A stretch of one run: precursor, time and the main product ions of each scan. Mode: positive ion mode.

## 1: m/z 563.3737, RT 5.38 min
(110.111, 155)
(115.050, 139)
(145.108, 152)
(173.078, 157)
(193.991, 159)
(231.183, 143)
(237.148, 139)
(267.175, 188)
(271.937, 148)
(304.930, 130)
(320.149, 175)
(335.207, 146)
(352.179, 152)
(382.095, 143)
(398.191, 159)
(429.218, 130)
(499.096, 141)
(563.374, 999)

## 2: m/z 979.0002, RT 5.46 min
(231.002, 822)
(271.069, 741)
(308.274, 854)
(309.137, 709)
(400.170, 725)
(424.380, 774)
(434.112, 822)
(440.363, 725)
(441.390, 902)
(474.159, 999)
(499.233, 741)
(674.365, 951)
(675.268, 774)
(676.183, 741)
(741.322, 822)
(767.088, 725)
(953.143, 725)
(978.995, 758)

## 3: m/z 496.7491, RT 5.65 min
(107.092, 200)
(130.057, 188)
(163.151, 176)
(305.018, 470)
(323.031, 193)
(335.698, 178)
(403.214, 299)
(410.225, 197)
(412.219, 407)
(412.721, 197)
(423.362, 217)
(451.073, 636)
(452.075, 229)
(465.117, 200)
(476.238, 287)
(485.241, 999)
(485.740, 440)
(486.241, 287)

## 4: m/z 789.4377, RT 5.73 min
(81.082, 96)
(86.106, 81)
(100.082, 79)
(103.061, 81)
(184.074, 83)
(198.089, 88)
(202.122, 116)
(221.101, 82)
(271.094, 82)
(293.034, 83)
(331.065, 219)
(414.212, 81)
(477.189, 89)
(502.266, 82)
(571.337, 82)
(596.322, 82)
(603.500, 99)
(789.439, 999)

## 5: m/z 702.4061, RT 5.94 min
(79.065, 65)
(124.088, 61)
(227.127, 79)
(229.157, 62)
(244.141, 66)
(287.173, 108)
(315.159, 62)
(333.182, 999)
(334.185, 198)
(335.189, 78)
(337.090, 62)
(409.895, 63)
(446.270, 69)
(447.263, 79)
(474.254, 86)
(475.259, 63)
(587.353, 79)
(588.348, 76)

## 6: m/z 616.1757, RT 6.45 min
(120.104, 118)
(165.110, 124)
(202.035, 140)
(271.242, 114)
(276.122, 122)
(304.968, 138)
(357.151, 186)
(401.033, 116)
(421.294, 130)
(423.006, 132)
(438.197, 170)
(441.343, 144)
(442.481, 122)
(487.054, 118)
(491.821, 140)
(557.168, 462)
(558.176, 230)
(616.174, 999)

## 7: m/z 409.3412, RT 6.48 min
(84.089, 999)
(85.092, 163)
(86.108, 163)
(107.091, 191)
(113.065, 180)
(123.063, 177)
(129.103, 171)
(130.091, 414)
(147.114, 155)
(176.938, 147)
(196.114, 193)
(233.971, 218)
(241.029, 169)
(330.047, 182)
(346.314, 231)
(391.284, 201)
(406.349, 152)
(409.338, 182)

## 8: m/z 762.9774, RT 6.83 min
(86.103, 68)
(104.114, 239)
(105.117, 70)
(143.079, 56)
(184.075, 82)
(478.330, 62)
(481.328, 55)
(496.334, 85)
(497.799, 54)
(515.318, 111)
(518.318, 999)
(518.605, 76)
(519.330, 145)
(520.337, 74)
(637.594, 57)
(638.281, 55)
(661.618, 52)
(762.975, 136)

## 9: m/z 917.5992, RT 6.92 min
(155.013, 49)
(198.056, 49)
(339.290, 328)
(339.353, 54)
(340.292, 90)
(419.258, 67)
(420.287, 43)
(438.296, 567)
(439.300, 178)
(440.315, 71)
(462.296, 278)
(463.304, 83)
(480.247, 50)
(480.309, 999)
(481.310, 314)
(482.265, 107)
(482.316, 105)
(482.359, 123)

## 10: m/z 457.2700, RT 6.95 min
(146.005, 61)
(176.993, 119)
(228.134, 35)
(251.097, 36)
(266.287, 101)
(270.937, 35)
(281.095, 42)
(284.297, 37)
(296.210, 35)
(322.007, 35)
(342.826, 35)
(399.223, 87)
(417.237, 999)
(417.290, 44)
(418.237, 79)
(420.213, 40)
(434.190, 51)
(451.213, 90)

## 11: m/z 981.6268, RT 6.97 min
(104.112, 85)
(105.117, 50)
(325.125, 48)
(335.242, 49)
(338.079, 52)
(438.196, 51)
(468.298, 52)
(482.254, 63)
(485.265, 138)
(502.317, 58)
(522.352, 194)
(523.361, 77)
(544.336, 999)
(544.413, 62)
(545.333, 398)
(546.347, 67)
(547.350, 48)
(969.740, 59)

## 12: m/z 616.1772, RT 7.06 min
(104.123, 164)
(150.019, 223)
(155.014, 226)
(189.018, 166)
(245.121, 208)
(278.118, 164)
(282.280, 175)
(292.307, 170)
(337.679, 161)
(415.744, 164)
(459.225, 172)
(477.803, 170)
(543.139, 161)
(557.164, 253)
(558.163, 164)
(602.198, 190)
(605.885, 181)
(616.179, 999)

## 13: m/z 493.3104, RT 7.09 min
(84.086, 111)
(104.114, 145)
(107.089, 107)
(123.049, 111)
(125.004, 109)
(183.101, 101)
(184.076, 999)
(215.997, 116)
(245.304, 105)
(251.107, 124)
(290.213, 128)
(293.926, 105)
(296.108, 107)
(310.309, 128)
(313.269, 118)
(359.231, 103)
(447.246, 196)
(493.308, 524)

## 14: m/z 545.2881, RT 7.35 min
(146.986, 287)
(184.080, 174)
(189.992, 140)
(208.003, 571)
(282.035, 103)
(312.133, 93)
(341.306, 408)
(363.288, 146)
(443.254, 594)
(444.258, 105)
(459.208, 97)
(461.264, 999)
(462.267, 256)
(477.233, 95)
(487.279, 372)
(489.292, 95)
(495.236, 163)
(534.251, 94)

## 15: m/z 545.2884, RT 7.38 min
(110.030, 107)
(146.986, 153)
(208.001, 673)
(208.035, 107)
(213.053, 127)
(214.050, 112)
(241.091, 109)
(341.304, 471)
(348.280, 120)
(381.292, 107)
(443.171, 142)
(443.253, 295)
(461.264, 999)
(462.269, 129)
(472.261, 112)
(487.278, 295)
(500.798, 110)
(530.287, 148)

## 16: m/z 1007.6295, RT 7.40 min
(184.075, 74)
(341.305, 295)
(341.362, 33)
(342.307, 91)
(421.275, 58)
(422.277, 70)
(464.311, 116)
(465.311, 37)
(482.322, 999)
(483.326, 275)
(484.328, 115)
(504.308, 72)
(505.316, 42)
(508.288, 36)
(524.368, 161)
(525.368, 47)
(526.285, 149)
(527.300, 57)

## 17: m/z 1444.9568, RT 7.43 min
(341.302, 49)
(381.186, 41)
(421.269, 44)
(445.051, 48)
(464.312, 42)
(481.219, 46)
(482.324, 999)
(482.488, 44)
(482.589, 41)
(483.325, 131)
(484.331, 93)
(485.195, 43)
(619.265, 46)
(963.642, 310)
(964.640, 150)
(965.658, 89)
(987.620, 46)
(1007.661, 42)

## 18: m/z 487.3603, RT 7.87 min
(173.811, 95)
(199.182, 113)
(235.165, 91)
(244.053, 79)
(244.880, 132)
(268.117, 93)
(268.893, 75)
(293.800, 84)
(295.219, 118)
(297.206, 91)
(311.265, 86)
(343.227, 120)
(344.237, 73)
(355.191, 93)
(371.181, 82)
(413.233, 75)
(427.197, 86)
(487.357, 999)

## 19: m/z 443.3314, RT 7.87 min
(96.106, 112)
(106.089, 132)
(125.099, 108)
(126.059, 128)
(127.021, 128)
(150.138, 121)
(164.920, 132)
(172.018, 119)
(207.060, 104)
(229.074, 119)
(236.997, 147)
(247.219, 112)
(248.085, 128)
(313.088, 106)
(315.188, 112)
(339.217, 119)
(342.200, 112)
(443.331, 999)

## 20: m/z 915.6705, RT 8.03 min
(164.934, 110)
(192.038, 107)
(209.042, 95)
(335.181, 92)
(337.269, 98)
(343.231, 98)
(377.262, 237)
(425.323, 117)
(470.146, 102)
(478.154, 92)
(536.746, 93)
(537.394, 999)
(538.394, 429)
(540.432, 103)
(542.444, 92)
(561.276, 93)
(741.517, 92)
(913.369, 127)

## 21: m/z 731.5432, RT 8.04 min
(52.993, 28)
(83.095, 33)
(87.055, 27)
(122.972, 27)
(125.011, 27)
(163.164, 29)
(175.103, 29)
(184.075, 336)
(343.162, 27)
(373.107, 31)
(374.259, 43)
(374.752, 32)
(376.229, 28)
(377.266, 999)
(378.270, 290)
(379.277, 50)
(381.237, 28)
(406.309, 27)

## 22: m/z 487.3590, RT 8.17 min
(112.991, 133)
(142.944, 117)
(149.107, 101)
(152.071, 117)
(166.051, 105)
(184.076, 138)
(184.954, 103)
(224.043, 105)
(322.318, 119)
(330.206, 113)
(339.299, 113)
(341.304, 101)
(422.956, 105)
(459.267, 105)
(468.316, 117)
(485.276, 164)
(485.349, 121)
(487.361, 999)

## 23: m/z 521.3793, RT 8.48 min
(79.065, 205)
(85.108, 213)
(98.991, 202)
(117.022, 180)
(121.108, 153)
(142.030, 172)
(157.025, 175)
(176.085, 169)
(184.078, 265)
(193.125, 199)
(303.924, 166)
(324.151, 164)
(348.363, 999)
(349.363, 289)
(350.364, 158)
(366.370, 925)
(446.335, 218)
(502.369, 197)

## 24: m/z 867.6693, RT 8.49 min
(134.077, 29)
(210.182, 27)
(230.099, 28)
(326.173, 27)
(349.308, 28)
(351.225, 32)
(382.273, 26)
(480.273, 40)
(503.129, 30)
(518.301, 28)
(534.744, 29)
(537.296, 27)
(537.393, 999)
(538.397, 366)
(539.391, 127)
(540.414, 52)
(571.437, 27)
(808.587, 36)

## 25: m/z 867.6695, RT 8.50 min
(194.997, 42)
(242.829, 51)
(349.386, 46)
(353.263, 48)
(396.092, 40)
(451.098, 51)
(511.274, 42)
(518.332, 41)
(537.209, 49)
(537.392, 999)
(538.317, 44)
(538.395, 542)
(538.498, 41)
(538.562, 40)
(539.396, 195)
(540.392, 57)
(676.901, 47)
(808.610, 46)

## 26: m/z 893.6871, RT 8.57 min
(217.081, 13)
(307.120, 12)
(335.297, 12)
(366.135, 23)
(377.270, 16)
(377.306, 16)
(378.299, 20)
(379.288, 23)
(380.309, 21)
(455.143, 13)
(458.295, 14)
(505.331, 15)
(536.677, 15)
(536.901, 17)
(537.394, 999)
(538.397, 351)
(539.394, 122)
(540.384, 15)

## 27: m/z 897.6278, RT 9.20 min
(168.101, 50)
(311.262, 61)
(383.222, 361)
(384.224, 67)
(385.220, 122)
(415.196, 66)
(421.037, 60)
(537.393, 999)
(538.396, 471)
(539.395, 148)
(540.392, 77)
(540.421, 57)
(601.425, 50)
(629.269, 50)
(755.821, 58)
(756.526, 71)
(756.592, 79)
(757.606, 53)

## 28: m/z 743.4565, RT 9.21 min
(81.077, 67)
(89.066, 64)
(98.990, 60)
(133.093, 86)
(184.073, 210)
(203.132, 59)
(266.117, 63)
(306.278, 97)
(383.223, 999)
(384.226, 222)
(385.225, 78)
(537.387, 102)
(583.907, 68)
(602.527, 74)
(603.534, 78)
(604.536, 90)
(605.545, 87)
(606.556, 78)

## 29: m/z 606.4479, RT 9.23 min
(86.106, 173)
(90.064, 179)
(104.119, 187)
(115.082, 151)
(125.004, 151)
(137.099, 184)
(143.022, 145)
(155.015, 173)
(156.087, 162)
(184.075, 999)
(194.110, 187)
(284.180, 195)
(306.222, 151)
(321.229, 167)
(381.291, 179)
(406.341, 165)
(423.399, 165)
(531.838, 170)

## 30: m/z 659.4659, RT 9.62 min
(186.071, 129)
(209.087, 156)
(239.113, 132)
(265.102, 122)
(287.109, 160)
(291.229, 139)
(361.275, 141)
(365.215, 134)
(372.100, 149)
(433.324, 172)
(461.274, 141)
(516.301, 144)
(520.515, 165)
(521.014, 132)
(540.435, 125)
(626.816, 129)
(655.912, 141)
(659.469, 999)

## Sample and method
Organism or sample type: Mus musculus
Acquired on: maXis
Health: healthy
Extract: methanol-water (1:1)
Genotype: germ free
Method: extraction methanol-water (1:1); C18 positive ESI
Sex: female
Project: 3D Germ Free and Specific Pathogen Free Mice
